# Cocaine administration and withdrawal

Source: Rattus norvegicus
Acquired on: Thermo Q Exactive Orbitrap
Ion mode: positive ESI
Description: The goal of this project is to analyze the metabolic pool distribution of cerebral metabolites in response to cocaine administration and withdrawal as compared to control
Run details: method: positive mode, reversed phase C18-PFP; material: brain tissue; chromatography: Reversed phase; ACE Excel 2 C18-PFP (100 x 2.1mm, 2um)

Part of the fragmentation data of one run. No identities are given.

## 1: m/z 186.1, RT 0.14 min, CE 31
Peak m/z | I(rel) (%)
---: | ---:
170.0 | 100
169.1 | 50
168.2 | 32
167.1 | 57
158.1 | 5
157.1 | 17
153.2 | 3
151.1 | 7
149.2 | 5
143.0 | 19
141.1 | 3
140.1 | 4
139.1 | 13
138.2 | 3
123.2 | 10
120.1 | 12
111.1 | 4
110.1 | 30
104.1 | 9
100.1 | 3
95.0 | 10
77.2 | 7

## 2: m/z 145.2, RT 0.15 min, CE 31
Peak m/z | I(rel) (%)
---: | ---:
127.1 | 86
126.0 | 4
103.1 | 7
102.0 | 6
99.2 | 14
98.3 | 4
86.1 | 7
85.1 | 100

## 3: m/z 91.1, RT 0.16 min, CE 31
Peak m/z | I(rel) (%)
---: | ---:
73.1 | 100

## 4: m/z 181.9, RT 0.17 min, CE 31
Peak m/z | I(rel) (%)
---: | ---:
164.0 | 40
163.2 | 16
162.0 | 4
154.1 | 5
153.0 | 4
149.0 | 3
136.1 | 5
135.1 | 39
134.1 | 100
133.1 | 45

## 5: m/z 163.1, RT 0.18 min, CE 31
Peak m/z | I(rel) (%)
---: | ---:
147.0 | 5
146.0 | 37
145.1 | 21
144.2 | 6
136.0 | 5
135.1 | 5
134.0 | 16
132.0 | 24
131.2 | 4
121.1 | 4
119.0 | 6
118.0 | 7
117.1 | 15
107.1 | 100
105.2 | 5
101.2 | 7
89.1 | 31

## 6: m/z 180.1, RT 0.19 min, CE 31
Peak m/z | I(rel) (%)
---: | ---:
165.2 | 4
163.2 | 100
162.0 | 37
161.2 | 20
152.1 | 11
151.0 | 14
150.2 | 3
148.1 | 3
145.1 | 4
138.2 | 3
137.1 | 4
135.1 | 21
134.1 | 61
133.2 | 52
132.2 | 7
123.1 | 5
105.1 | 4

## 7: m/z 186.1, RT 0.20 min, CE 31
Peak m/z | I(rel) (%)
---: | ---:
170.1 | 100
169.1 | 67
168.2 | 29
167.1 | 54
158.2 | 4
157.0 | 14
153.0 | 3
151.2 | 8
149.1 | 5
143.1 | 15
142.4 | 3
141.1 | 4
140.1 | 5
139.2 | 13
138.3 | 5
123.2 | 14
120.1 | 12
111.2 | 4
110.1 | 31
104.2 | 12
95.1 | 9
77.1 | 7

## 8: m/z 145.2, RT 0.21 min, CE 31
Peak m/z | I(rel) (%)
---: | ---:
127.1 | 79
126.0 | 3
103.2 | 6
102.1 | 5
99.1 | 11
98.1 | 3
86.2 | 7
85.1 | 100

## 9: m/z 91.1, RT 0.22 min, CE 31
Peak m/z | I(rel) (%)
---: | ---:
73.1 | 100

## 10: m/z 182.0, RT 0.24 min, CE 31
Peak m/z | I(rel) (%)
---: | ---:
165.1 | 5
164.0 | 45
163.2 | 17
154.1 | 5
153.1 | 4
136.1 | 6
135.1 | 43
134.1 | 100
133.1 | 51
105.1 | 5

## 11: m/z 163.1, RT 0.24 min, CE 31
Peak m/z | I(rel) (%)
---: | ---:
147.1 | 5
145.9 | 31
145.1 | 22
144.1 | 7
136.1 | 3
135.2 | 6
133.9 | 13
132.0 | 21
121.2 | 5
119.1 | 6
118.0 | 6
117.1 | 16
107.1 | 100
105.1 | 7
101.2 | 6
89.1 | 28

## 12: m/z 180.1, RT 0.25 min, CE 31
Peak m/z | I(rel) (%)
---: | ---:
163.1 | 100
162.1 | 41
161.2 | 14
152.1 | 9
151.0 | 12
148.0 | 4
145.0 | 4
138.2 | 5
135.2 | 20
134.1 | 64
133.1 | 52
132.1 | 6
105.1 | 4

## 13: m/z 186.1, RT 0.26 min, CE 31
Peak m/z | I(rel) (%)
---: | ---:
170.0 | 100
169.1 | 59
168.2 | 23
167.1 | 55
158.2 | 4
157.1 | 12
153.1 | 4
151.2 | 7
149.1 | 5
142.9 | 21
140.2 | 3
139.1 | 12
138.2 | 4
123.1 | 13
120.1 | 14
111.2 | 3
110.1 | 28
104.2 | 10
95.1 | 9
77.1 | 7

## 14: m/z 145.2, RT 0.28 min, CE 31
Peak m/z | I(rel) (%)
---: | ---:
127.1 | 78
126.1 | 4
103.1 | 7
102.0 | 7
99.1 | 13
98.1 | 3
86.1 | 7
85.1 | 100

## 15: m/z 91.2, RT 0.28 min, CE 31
Peak m/z | I(rel) (%)
---: | ---:
73.1 | 100

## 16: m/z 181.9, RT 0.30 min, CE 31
Peak m/z | I(rel) (%)
---: | ---:
165.1 | 4
164.0 | 37
163.2 | 21
162.1 | 4
154.1 | 3
153.1 | 4
136.2 | 6
135.2 | 45
134.1 | 100
133.2 | 42
123.1 | 3
105.1 | 4

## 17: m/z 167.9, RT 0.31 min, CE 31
Peak m/z | I(rel) (%)
---: | ---:
151.2 | 39
150.0 | 100
149.1 | 64
140.2 | 30
139.0 | 40
135.0 | 5
131.2 | 4
126.2 | 4
125.1 | 12
124.1 | 7
123.1 | 17
122.1 | 17
121.1 | 33
111.1 | 6
109.3 | 4
107.1 | 11
105.2 | 9
97.2 | 3
93.2 | 3

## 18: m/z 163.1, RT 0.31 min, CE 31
Peak m/z | I(rel) (%)
---: | ---:
147.1 | 5
146.0 | 26
145.1 | 20
144.0 | 6
135.0 | 5
134.0 | 14
132.0 | 19
121.1 | 4
119.1 | 6
118.0 | 6
117.1 | 14
107.1 | 100
105.2 | 5
101.0 | 7
89.1 | 27

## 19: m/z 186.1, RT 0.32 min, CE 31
Peak m/z | I(rel) (%)
---: | ---:
170.1 | 100
169.1 | 54
168.2 | 23
167.1 | 54
158.2 | 3
157.1 | 15
153.2 | 4
151.1 | 7
149.2 | 6
142.9 | 20
140.1 | 4
139.1 | 13
123.1 | 12
120.1 | 12
110.1 | 26
104.1 | 11
95.1 | 10
77.1 | 8

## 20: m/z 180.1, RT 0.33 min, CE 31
Peak m/z | I(rel) (%)
---: | ---:
163.2 | 100
162.0 | 44
161.1 | 12
152.2 | 8
151.0 | 6
148.1 | 3
138.2 | 5
137.2 | 3
135.1 | 17
134.2 | 59
133.1 | 48
132.1 | 3

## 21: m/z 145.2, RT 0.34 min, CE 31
Peak m/z | I(rel) (%)
---: | ---:
127.1 | 77
126.3 | 6
103.2 | 6
102.1 | 5
99.1 | 11
86.1 | 6
85.1 | 100

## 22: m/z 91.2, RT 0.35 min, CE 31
Peak m/z | I(rel) (%)
---: | ---:
73.1 | 100
72.1 | 4

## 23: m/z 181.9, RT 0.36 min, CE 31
Peak m/z | I(rel) (%)
---: | ---:
165.0 | 3
164.0 | 34
163.2 | 19
162.1 | 4
154.2 | 3
153.1 | 4
136.1 | 6
135.1 | 45
134.1 | 100
133.1 | 41

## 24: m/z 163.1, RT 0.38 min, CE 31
Peak m/z | I(rel) (%)
---: | ---:
147.1 | 5
146.0 | 30
145.1 | 21
144.0 | 7
136.0 | 4
135.1 | 5
134.0 | 11
131.9 | 18
131.0 | 3
121.2 | 4
119.1 | 6
118.0 | 5
117.1 | 12
107.1 | 100
101.1 | 7
89.1 | 28

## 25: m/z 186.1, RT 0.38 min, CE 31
Peak m/z | I(rel) (%)
---: | ---:
170.1 | 100
169.1 | 44
168.3 | 25
167.1 | 47
158.2 | 3
157.2 | 12
153.1 | 4
151.2 | 7
149.1 | 4
142.9 | 16
140.2 | 4
139.2 | 11
123.1 | 8
120.1 | 13
111.2 | 3
110.1 | 22
104.1 | 10
95.1 | 11
77.1 | 7

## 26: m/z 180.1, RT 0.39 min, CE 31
Peak m/z | I(rel) (%)
---: | ---:
163.2 | 100
162.1 | 50
161.2 | 21
152.1 | 12
151.0 | 16
148.1 | 3
147.0 | 4
145.1 | 3
138.1 | 3
135.1 | 18
134.1 | 55
133.1 | 41
132.1 | 5
123.1 | 4
121.2 | 4
105.1 | 5

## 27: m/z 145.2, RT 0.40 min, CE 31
Peak m/z | I(rel) (%)
---: | ---:
127.1 | 85
126.0 | 5
103.1 | 7
102.1 | 6
99.1 | 14
98.1 | 4
86.1 | 8
85.1 | 100

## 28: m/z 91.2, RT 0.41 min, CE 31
Peak m/z | I(rel) (%)
---: | ---:
73.2 | 100

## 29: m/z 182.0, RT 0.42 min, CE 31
Peak m/z | I(rel) (%)
---: | ---:
165.1 | 4
164.0 | 45
163.3 | 20
162.0 | 3
154.1 | 4
136.2 | 7
135.1 | 41
134.1 | 100
133.1 | 46
105.1 | 4

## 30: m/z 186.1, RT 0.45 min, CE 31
Peak m/z | I(rel) (%)
---: | ---:
170.1 | 100
169.1 | 36
168.3 | 26
167.1 | 49
158.1 | 4
157.1 | 13
153.0 | 4
151.2 | 5
149.3 | 4
142.9 | 19
140.1 | 5
139.1 | 13
123.2 | 8
120.0 | 12
111.1 | 3
110.1 | 24
104.1 | 10
95.1 | 10
77.1 | 6

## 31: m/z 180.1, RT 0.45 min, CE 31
Peak m/z | I(rel) (%)
---: | ---:
163.1 | 100
162.0 | 50
161.2 | 22
152.0 | 10
151.1 | 13
146.9 | 4
135.1 | 16
134.1 | 47
133.1 | 44
132.2 | 5
105.1 | 4

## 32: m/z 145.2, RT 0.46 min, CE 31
Peak m/z | I(rel) (%)
---: | ---:
127.0 | 70
126.4 | 5
103.1 | 6
102.0 | 6
99.1 | 11
86.1 | 6
85.1 | 100

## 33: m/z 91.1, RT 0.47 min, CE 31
Peak m/z | I(rel) (%)
---: | ---:
73.1 | 100

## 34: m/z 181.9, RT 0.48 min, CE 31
Peak m/z | I(rel) (%)
---: | ---:
164.0 | 51
163.3 | 21
162.0 | 3
154.1 | 5
153.1 | 5
136.2 | 6
135.1 | 39
134.1 | 100
133.1 | 45

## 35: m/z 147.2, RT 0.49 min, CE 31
Peak m/z | I(rel) (%)
---: | ---:
130.2 | 11
129.1 | 100
112.1 | 12
75.1 | 24
73.2 | 3
72.1 | 51
58.1 | 3

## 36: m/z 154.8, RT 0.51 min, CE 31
Peak m/z | I(rel) (%)
---: | ---:
145.7 | 6
138.1 | 6
137.1 | 91
136.0 | 100
127.2 | 14
126.1 | 14
123.0 | 6
119.0 | 5
113.2 | 7
112.0 | 8
111.2 | 10
110.1 | 18
109.2 | 46
108.0 | 9
99.2 | 6
97.2 | 5
95.1 | 14
93.2 | 18
85.1 | 4
81.2 | 3

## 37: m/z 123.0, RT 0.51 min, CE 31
Peak m/z | I(rel) (%)
---: | ---:
123.2 | 7
106.1 | 6
105.2 | 7
104.2 | 11
95.2 | 47
94.4 | 11
81.1 | 100
79.0 | 78
67.2 | 12
57.2 | 10

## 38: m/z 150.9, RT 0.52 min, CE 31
Peak m/z | I(rel) (%)
---: | ---:
133.0 | 100
123.2 | 5
107.1 | 11

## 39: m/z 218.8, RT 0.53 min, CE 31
Peak m/z | I(rel) (%)
---: | ---:
218.8 | 6
200.9 | 100

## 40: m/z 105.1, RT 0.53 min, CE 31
Peak m/z | I(rel) (%)
---: | ---:
87.1 | 100

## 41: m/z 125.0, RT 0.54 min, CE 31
Peak m/z | I(rel) (%)
---: | ---:
115.2 | 100
111.1 | 3
107.2 | 11
106.3 | 12
103.2 | 4
99.1 | 7
98.2 | 11
97.1 | 12
96.0 | 6
85.1 | 23
84.2 | 7
82.2 | 9
81.0 | 18
79.2 | 5

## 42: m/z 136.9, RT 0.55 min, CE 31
Peak m/z | I(rel) (%)
---: | ---:
119.1 | 31
117.9 | 100
109.1 | 11
108.0 | 17
107.2 | 5
95.1 | 8
93.0 | 5
91.1 | 4

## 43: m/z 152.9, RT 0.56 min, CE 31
Peak m/z | I(rel) (%)
---: | ---:
143.7 | 100
136.1 | 7
135.0 | 49
134.1 | 14
125.1 | 10
124.1 | 8
120.9 | 7
111.2 | 3
110.1 | 4
109.2 | 11
108.1 | 8
107.3 | 6
95.1 | 5
93.1 | 3
84.2 | 4

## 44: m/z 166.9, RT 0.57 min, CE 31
Peak m/z | I(rel) (%)
---: | ---:
158.1 | 12
157.5 | 15
150.1 | 3
149.0 | 100
148.3 | 26
147.3 | 5
145.2 | 4
139.0 | 32
138.1 | 11
136.7 | 36
135.0 | 9
131.1 | 3
125.1 | 7
124.0 | 5
123.1 | 14
122.1 | 4
121.1 | 37
120.1 | 28
116.2 | 3
112.2 | 4
111.3 | 3
108.9 | 7
107.1 | 12
105.1 | 6
95.1 | 4
60.1 | 7

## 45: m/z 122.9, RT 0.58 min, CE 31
Peak m/z | I(rel) (%)
---: | ---:
123.1 | 66
114.8 | 4
113.4 | 6
112.2 | 9
109.2 | 4
105.1 | 56
100.0 | 12
96.1 | 10
95.2 | 64
94.2 | 21
93.1 | 12
91.1 | 6
81.1 | 100
79.0 | 36
74.3 | 8
67.1 | 23
57.1 | 9

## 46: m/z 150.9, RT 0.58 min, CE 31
Peak m/z | I(rel) (%)
---: | ---:
134.1 | 13
133.0 | 100
132.2 | 27
131.2 | 5
128.2 | 4
126.9 | 4
124.2 | 4
123.2 | 43
122.4 | 10
109.1 | 19
107.1 | 48
106.2 | 5
105.2 | 7
104.0 | 4
95.2 | 4
93.1 | 7

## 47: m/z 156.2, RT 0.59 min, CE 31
Peak m/z | I(rel) (%)
---: | ---:
111.1 | 4
110.1 | 100

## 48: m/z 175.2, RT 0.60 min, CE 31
Peak m/z | I(rel) (%)
---: | ---:
159.2 | 4
158.1 | 100
157.1 | 76
130.2 | 39
116.1 | 56
114.1 | 4
112.0 | 4
70.2 | 6
60.1 | 49

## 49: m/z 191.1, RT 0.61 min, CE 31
Peak m/z | I(rel) (%)
---: | ---:
123.0 | 100

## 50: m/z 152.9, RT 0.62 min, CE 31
Peak m/z | I(rel) (%)
---: | ---:
135.1 | 57
134.1 | 100
125.1 | 14
124.3 | 67
121.2 | 10
119.3 | 20
116.6 | 21
115.9 | 27
111.3 | 31
109.0 | 25
107.2 | 46
97.0 | 32
95.3 | 26
84.9 | 30
81.1 | 12
56.2 | 8

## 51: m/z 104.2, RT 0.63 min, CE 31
Peak m/z | I(rel) (%)
---: | ---:
104.1 | 54
60.1 | 100
58.2 | 4
